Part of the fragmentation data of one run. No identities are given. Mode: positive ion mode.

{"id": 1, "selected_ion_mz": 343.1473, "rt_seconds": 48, "mz_array": [163.0740,164.0745,105.0352,331.2048,132.0751,163.9856,196.1387,165.0887,165.1620,332.1877], "intensity_array": [100,25,19,15,9,6,6,5,4,4]}

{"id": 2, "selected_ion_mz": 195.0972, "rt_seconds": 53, "mz_array": [195.0963,135.0381], "intensity_array": [100,15]}

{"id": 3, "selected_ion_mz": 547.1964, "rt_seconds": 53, "mz_array": [337.1046,338.1008,233.0716,337.0259,234.0761,339.1046], "intensity_array": [100,18,18,6,5,4]}

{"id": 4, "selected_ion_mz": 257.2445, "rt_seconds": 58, "mz_array": [105.0335,196.9813,247.0775,239.0709,163.0757,187.1599,232.0049,222.1109,203.0217], "intensity_array": [100,67,66,49,45,43,31,27,18]}

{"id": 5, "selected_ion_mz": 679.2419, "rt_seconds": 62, "mz_array": [365.1331,337.0973,366.1373,338.1017], "intensity_array": [100,55,32,18]}

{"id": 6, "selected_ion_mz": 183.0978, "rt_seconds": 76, "mz_array": [183.0955,166.0823,159.9686,81.0630,159.9523,141.9624,165.0862,167.1000,159.9144,177.9698,159.8844,99.9485,115.9870], "intensity_array": [100,21,20,18,17,17,16,13,13,13,12,11,4]}

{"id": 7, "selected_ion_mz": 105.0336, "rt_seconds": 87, "mz_array": [96.7835], "intensity_array": [100]}

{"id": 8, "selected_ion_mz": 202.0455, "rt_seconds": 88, "mz_array": [184.9680,174.0365], "intensity_array": [100,22]}

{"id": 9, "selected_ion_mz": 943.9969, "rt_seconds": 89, "mz_array": [943.9993,432.9334,235.0942,633.3743,345.9265,561.9717,330.8770,350.9710,284.3350,378.1329,233.0474,890.0395,432.8810,330.9376,463.9915,655.5663,769.4454,299.9076], "intensity_array": [100,5,4,4,4,4,3,3,3,3,3,3,3,2,2,2,2,2]}

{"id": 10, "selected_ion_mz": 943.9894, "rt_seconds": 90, "mz_array": [943.9951,480.9935,657.9696,245.0702,901.8574,549.0482,320.9796,337.1103,337.8788,433.2432,807.9833,929.6696,553.3096,453.9084,597.0085,702.9216,881.7532,941.5753], "intensity_array": [100,5,5,5,5,5,5,4,4,4,4,4,4,3,3,3,3,2]}

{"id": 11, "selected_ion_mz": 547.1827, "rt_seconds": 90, "mz_array": [337.1024,338.1013,233.0759,234.0658,233.0486,336.9579], "intensity_array": [100,17,16,7,6,5]}

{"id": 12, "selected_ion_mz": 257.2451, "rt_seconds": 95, "mz_array": [257.2416,239.1259,163.0702,195.0423,111.1210,141.1277,100.0871,219.2196,238.2206,240.1470,117.0865,233.0687,251.1183,223.0905], "intensity_array": [100,24,23,15,14,13,13,12,11,10,8,8,7,3]}

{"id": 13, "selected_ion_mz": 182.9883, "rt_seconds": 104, "mz_array": [159.9659,177.9789,85.1022,131.9781,105.0663,141.9250,176.9802,141.0418], "intensity_array": [100,47,41,30,25,19,19,18]}

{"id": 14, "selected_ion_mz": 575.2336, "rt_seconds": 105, "mz_array": [337.1039,365.1305,261.1092,366.1409,338.1125,262.1066,338.0435,262.1270,378.1430,541.1678,281.0500,366.1099,233.0404,233.0744,262.0645,180.9500,461.8337,573.4992], "intensity_array": [100,67,34,13,11,9,8,7,6,6,5,5,5,5,5,5,5,4]}

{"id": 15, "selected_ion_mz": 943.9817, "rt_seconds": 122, "mz_array": [943.9897,414.9320,767.9070,480.4918,657.9496,738.3076,791.0034,337.0976,262.8140,566.9363,661.3747,565.9752,233.0703,638.8389,380.1568,663.3607,768.0134,427.1245], "intensity_array": [100,9,7,7,7,5,5,5,5,4,4,3,3,3,3,3,3,3]}

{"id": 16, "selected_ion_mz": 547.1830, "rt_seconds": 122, "mz_array": [337.1004,233.0721,338.1027,339.1146,229.1313], "intensity_array": [100,16,15,5,5]}

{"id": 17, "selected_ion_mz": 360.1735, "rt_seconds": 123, "mz_array": [163.0714,105.0339,164.0623,163.0363,263.1588,339.2002,269.1537,343.1560,343.1145,291.1850,339.2257,132.0924], "intensity_array": [100,32,25,9,9,8,7,7,6,5,5,4]}

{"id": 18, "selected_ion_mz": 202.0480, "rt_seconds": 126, "mz_array": [202.0460,185.1246,115.1247,160.9320], "intensity_array": [100,15,4,4]}

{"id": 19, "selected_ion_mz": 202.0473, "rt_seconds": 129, "mz_array": [202.0502,97.1040,99.0696,97.0874,186.1085,155.0596,196.9901], "intensity_array": [100,30,25,23,15,12,11]}

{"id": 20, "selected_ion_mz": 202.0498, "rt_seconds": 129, "mz_array": [185.1375,137.1005,166.1120,180.0113,78.0417,166.0611,167.1038,87.0222], "intensity_array": [100,79,69,63,58,44,23,17]}

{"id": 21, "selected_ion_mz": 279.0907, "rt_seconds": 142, "mz_array": [204.0437,277.2206,124.0690,124.0856,156.0062,276.0513,207.0624,277.1732,218.8658,255.1329,213.1069,163.1147,109.0395,141.1265,215.1236,187.0325,105.0363,135.1059], "intensity_array": [100,62,47,44,35,33,32,32,31,30,30,29,29,27,26,26,25,24]}

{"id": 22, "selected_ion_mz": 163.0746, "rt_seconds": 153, "mz_array": [163.0711,105.0311], "intensity_array": [100,24]}

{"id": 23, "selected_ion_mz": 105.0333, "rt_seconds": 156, "mz_array": [105.0332,105.0681], "intensity_array": [100,12]}

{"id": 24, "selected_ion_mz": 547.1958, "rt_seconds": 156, "mz_array": [337.1048,233.0764,338.1094], "intensity_array": [100,17,14]}

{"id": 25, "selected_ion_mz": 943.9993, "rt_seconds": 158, "mz_array": [941.0176,422.0015,424.4798,940.9677,507.5064,461.4177,451.4784,500.8889,789.8817,339.9050,621.9631,528.6657,629.0311,450.9475,490.1335,588.9089,779.1929,452.9508], "intensity_array": [100,82,64,62,59,55,54,52,52,46,44,43,42,37,36,34,34,31]}

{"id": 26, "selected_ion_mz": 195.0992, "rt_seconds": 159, "mz_array": [195.0986,171.9603,135.0424,153.0739], "intensity_array": [100,33,13,6]}

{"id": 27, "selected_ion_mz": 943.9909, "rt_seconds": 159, "mz_array": [337.1020,269.1419,368.4565,665.3842,294.9574,709.0447,635.9727,411.9136,941.9709,546.9684,409.0536,331.9744,183.0920,651.3667,629.0721,677.8922,902.0076,480.4943], "intensity_array": [100,45,42,40,36,32,31,30,27,27,26,25,24,24,23,23,23,22]}

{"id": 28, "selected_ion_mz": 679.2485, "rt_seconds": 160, "mz_array": [365.1334,337.1024,366.1370,338.1052], "intensity_array": [100,52,18,11]}

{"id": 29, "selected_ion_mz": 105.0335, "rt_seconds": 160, "mz_array": [105.0354,105.0685,104.9088,105.0068], "intensity_array": [100,16,10,10]}

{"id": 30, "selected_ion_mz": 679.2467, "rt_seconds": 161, "mz_array": [365.1335,337.0991,366.1350,338.1048,365.0470], "intensity_array": [100,46,20,9,5]}

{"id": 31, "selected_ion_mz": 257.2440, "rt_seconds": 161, "mz_array": [257.2457,105.0345,163.0762,118.0809,241.1199,239.1257,232.9908,139.1143,233.9962,129.0462,216.0151], "intensity_array": [100,40,29,26,25,25,15,14,12,9,5]}

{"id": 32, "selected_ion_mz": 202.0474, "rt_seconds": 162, "mz_array": [202.0456,183.0964,157.0512], "intensity_array": [100,21,10]}

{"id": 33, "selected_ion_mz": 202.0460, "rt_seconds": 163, "mz_array": [183.1458,88.0397,107.0512,182.0245,178.9739,159.9724,179.0060], "intensity_array": [100,84,79,67,60,58,54]}

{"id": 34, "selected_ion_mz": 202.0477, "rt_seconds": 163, "mz_array": [202.0496,97.0522,99.0832,185.1147], "intensity_array": [100,10,8,6]}

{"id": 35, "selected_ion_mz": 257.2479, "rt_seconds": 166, "mz_array": [257.2487,105.0307,109.0927,159.1000,163.0838,85.1040,163.0665,131.0887,170.0876,249.0546,239.1292,241.0191,234.0284,235.0718,195.1709,238.2318], "intensity_array": [100,30,28,25,24,23,21,20,19,16,15,15,15,15,13,10]}

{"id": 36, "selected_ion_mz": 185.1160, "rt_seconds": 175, "mz_array": [185.1123,181.1282,167.1054,163.0651,181.9418,103.9378,135.0821,163.0933,155.9931,181.0416,143.9960,135.9431], "intensity_array": [100,17,11,10,9,9,8,8,7,7,6,5]}

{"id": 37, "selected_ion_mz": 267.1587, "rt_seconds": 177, "mz_array": [267.1594,239.1379,209.1187,211.0265,249.1488,263.0519,263.0813,231.2033,155.1158,246.0621,249.1230], "intensity_array": [100,16,16,14,12,12,11,10,10,9,6]}

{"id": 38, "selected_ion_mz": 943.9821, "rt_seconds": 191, "mz_array": [337.1062,480.9802,319.2178,940.9792,454.8893,239.1049,940.8925,789.9853,632.9504,661.3184,792.3034,545.9561,724.0418,901.9598,929.8533], "intensity_array": [100,67,64,62,59,58,57,50,48,45,39,30,29,24,17]}

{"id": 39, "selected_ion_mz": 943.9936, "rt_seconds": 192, "mz_array": [943.9850,480.4699,511.9259,337.1121,275.1006,265.2515,677.9722,615.2401,229.9035,489.4857,233.0776,327.9575,546.9622,504.8548,677.8339,706.9927,789.9653,381.9070], "intensity_array": [100,9,8,8,8,8,7,7,6,6,6,6,6,5,5,5,5,4]}

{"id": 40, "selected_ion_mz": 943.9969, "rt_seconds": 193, "mz_array": [646.1162,628.1909,563.6951,566.9877,666.9996,424.4495,480.8325,641.3734,239.0814,890.0368,677.9730,720.8670,874.0693,454.9227,755.9444,344.8159,605.0270,782.9163], "intensity_array": [100,96,74,71,69,67,67,66,62,62,56,56,56,55,53,52,49,49]}

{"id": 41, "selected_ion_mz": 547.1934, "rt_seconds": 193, "mz_array": [337.1039,233.0765,337.0579,338.1010,339.0899], "intensity_array": [100,16,14,12,4]}

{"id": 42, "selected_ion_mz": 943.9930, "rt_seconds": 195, "mz_array": [943.9874,480.4665,424.4740,337.1126,635.3419,447.9195,337.0827,464.1303,637.1494,365.1137,327.2270,835.8940,361.2162,367.1454,288.9583,565.2299,632.2793,627.9807], "intensity_array": [100,18,16,13,12,11,10,9,9,8,8,7,7,7,6,6,6,5]}

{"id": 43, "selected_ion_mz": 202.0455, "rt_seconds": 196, "mz_array": [105.0375,161.0221,162.0375,85.0882,198.9927,153.1293,183.0201,100.0408,121.1037], "intensity_array": [100,87,86,84,80,48,47,36,34]}

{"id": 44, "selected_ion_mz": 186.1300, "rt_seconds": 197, "mz_array": [163.1156,181.1288,186.1296,127.0940,167.1087,162.9454,167.0197,181.0135,181.0597,102.0432,162.0838,160.9631,181.9448,141.0660,164.1235,163.1709], "intensity_array": [100,33,32,28,24,19,18,17,13,12,11,10,8,7,7,5]}

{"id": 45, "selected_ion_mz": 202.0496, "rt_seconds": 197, "mz_array": [202.0464,180.9871,149.0548,156.0346,109.0904], "intensity_array": [100,17,14,13,8]}

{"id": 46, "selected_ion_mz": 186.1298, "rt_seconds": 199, "mz_array": [163.1152,186.1321,181.1256,155.1132,181.0426,149.1343,127.0973,169.1264,146.9620,163.0444,145.9312,105.0185,139.0732], "intensity_array": [100,40,35,18,15,15,14,14,13,13,10,10,9]}

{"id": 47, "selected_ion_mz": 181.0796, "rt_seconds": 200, "mz_array": [159.9672,141.9388], "intensity_array": [100,75]}

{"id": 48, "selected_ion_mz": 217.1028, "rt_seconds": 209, "mz_array": [217.1043,160.9823,105.0367,106.0315,215.0182], "intensity_array": [100,25,22,18,15]}

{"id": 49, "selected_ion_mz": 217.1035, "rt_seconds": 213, "mz_array": [217.1047,105.0356,215.0200,123.0650,95.0881,195.0421,206.8266,214.9835,106.0365,95.0739,162.0006,176.9301,197.0016,179.0013,179.9293], "intensity_array": [100,74,37,24,20,17,16,15,15,14,13,12,12,11,4]}

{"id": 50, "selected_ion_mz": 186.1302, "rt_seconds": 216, "mz_array": [186.1278,163.1098,181.0007,181.1149,164.1207,88.0769,105.0293,164.1042,145.1100,127.0935,157.1263,182.1200,94.9438,163.1535], "intensity_array": [100,45,15,13,10,10,10,9,9,8,7,4,3,2]}

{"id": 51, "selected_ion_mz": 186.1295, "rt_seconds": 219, "mz_array": [186.1279,163.1112,107.0508,182.1293,163.0735,164.1215,163.8692,163.1561], "intensity_array": [100,82,40,25,23,23,20,8]}

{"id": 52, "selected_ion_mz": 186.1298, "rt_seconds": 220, "mz_array": [186.1315,181.1283,164.1092,163.1111,123.0810,181.1086,163.0833,181.0927,107.0738,127.0901,145.1002,167.1011,117.0467,163.1593], "intensity_array": [100,51,24,19,13,12,10,8,8,8,7,4,4,3]}

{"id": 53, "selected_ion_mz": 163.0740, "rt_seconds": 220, "mz_array": [163.0719,105.0354,105.0195,105.0072], "intensity_array": [100,38,16,12]}

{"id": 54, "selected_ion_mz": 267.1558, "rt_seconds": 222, "mz_array": [267.1542,248.1924,111.1194,197.0069,197.0391,183.9724,121.1070,247.2301,249.1013,84.9585,265.2677,239.1555,233.0823,231.1146,245.0452], "intensity_array": [100,28,24,24,23,21,20,18,18,17,17,16,16,14,7]}

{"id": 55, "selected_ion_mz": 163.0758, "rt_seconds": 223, "mz_array": [105.0350,163.0785,105.0054], "intensity_array": [100,62,9]}

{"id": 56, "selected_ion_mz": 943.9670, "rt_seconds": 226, "mz_array": [943.9622,249.0389,337.1259,391.0440,629.2405,277.1860,407.1228,794.8739,888.6942,131.0794,576.2977,715.2176,319.9283,332.1942,438.9058,710.2379,727.0191,384.8799], "intensity_array": [100,9,9,8,8,8,7,7,6,6,6,6,6,6,6,6,6,5]}

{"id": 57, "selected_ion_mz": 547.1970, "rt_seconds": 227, "mz_array": [337.1027,338.1100,233.0717,338.0793], "intensity_array": [100,19,14,11]}

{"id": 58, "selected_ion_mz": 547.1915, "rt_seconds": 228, "mz_array": [337.1031,233.0712,338.1034], "intensity_array": [100,15,12]}

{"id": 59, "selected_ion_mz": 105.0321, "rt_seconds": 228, "mz_array": [105.0340,104.0103,105.0125,105.0609,105.0964], "intensity_array": [100,22,22,7,5]}

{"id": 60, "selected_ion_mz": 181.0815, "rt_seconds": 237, "mz_array": [97.9679,159.9484,116.0693,159.9689], "intensity_array": [100,54,51,27]}

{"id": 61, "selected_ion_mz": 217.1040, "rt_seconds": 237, "mz_array": [105.0335,217.1041,215.0207,99.0686,178.9985,160.9901,195.0175,197.0019,189.0446,155.0833,195.0584], "intensity_array": [100,84,61,40,34,29,29,26,23,23,6]}

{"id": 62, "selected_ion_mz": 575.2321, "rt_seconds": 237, "mz_array": [365.1372,337.1027,261.1154,366.1390,338.0984,261.0686,365.0434,321.1738,365.0125,262.1158,189.0112,262.0858,555.1321,336.9971,367.1333,287.0930], "intensity_array": [100,55,35,16,13,10,8,7,6,6,5,5,5,4,4,4]}

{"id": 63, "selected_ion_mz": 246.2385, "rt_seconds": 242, "mz_array": [246.2407,135.0824,204.9405,229.1477,228.2160,187.0768], "intensity_array": [100,6,5,5,4,1]}

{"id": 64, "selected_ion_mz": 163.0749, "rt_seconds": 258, "mz_array": [163.0718,105.0362], "intensity_array": [100,23]}

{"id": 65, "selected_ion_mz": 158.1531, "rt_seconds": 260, "mz_array": [158.1493,102.0935], "intensity_array": [100,24]}

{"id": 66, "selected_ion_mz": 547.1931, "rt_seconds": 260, "mz_array": [337.1035,338.1040,233.0751,337.0399], "intensity_array": [100,24,11,9]}

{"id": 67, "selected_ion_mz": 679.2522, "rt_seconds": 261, "mz_array": [365.1341,337.1012,366.1399,338.1061], "intensity_array": [100,46,14,9]}

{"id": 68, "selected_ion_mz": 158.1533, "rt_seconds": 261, "mz_array": [158.1540,102.0853], "intensity_array": [100,14]}

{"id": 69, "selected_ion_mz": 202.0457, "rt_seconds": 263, "mz_array": [179.0044,178.9516,103.0777,157.1045,183.0941,103.9383], "intensity_array": [100,87,85,71,58,29]}

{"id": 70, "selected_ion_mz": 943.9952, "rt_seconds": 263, "mz_array": [943.9883,337.0491,221.1265,769.8862,662.4032,235.0902,413.1191,598.7366,612.1351,868.9314,631.0944,663.3778,787.3351,224.0737,827.1758,312.9842,733.0997,664.3640], "intensity_array": [100,17,13,12,12,11,10,10,10,10,9,9,9,8,8,8,8,7]}

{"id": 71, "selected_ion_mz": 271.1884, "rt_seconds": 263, "mz_array": [271.1891,229.1872,267.0326,203.1234,253.1265,166.0942,228.2345,254.2487,229.2184,150.0369,211.1042,235.2093,235.1883,113.1160], "intensity_array": [100,9,7,6,6,5,5,5,4,4,3,3,3,2]}

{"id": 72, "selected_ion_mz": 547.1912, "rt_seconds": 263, "mz_array": [337.1013,338.1059,233.0808,339.1162], "intensity_array": [100,24,17,4]}

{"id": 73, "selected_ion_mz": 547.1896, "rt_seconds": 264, "mz_array": [337.1037,338.1034,233.0760,233.0458,339.0692,337.0221], "intensity_array": [100,20,10,5,4,4]}

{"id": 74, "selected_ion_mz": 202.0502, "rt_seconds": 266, "mz_array": [202.0480,87.0824,143.1070,165.0878], "intensity_array": [100,21,10,9]}

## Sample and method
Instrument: maXis
Run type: blank
Method: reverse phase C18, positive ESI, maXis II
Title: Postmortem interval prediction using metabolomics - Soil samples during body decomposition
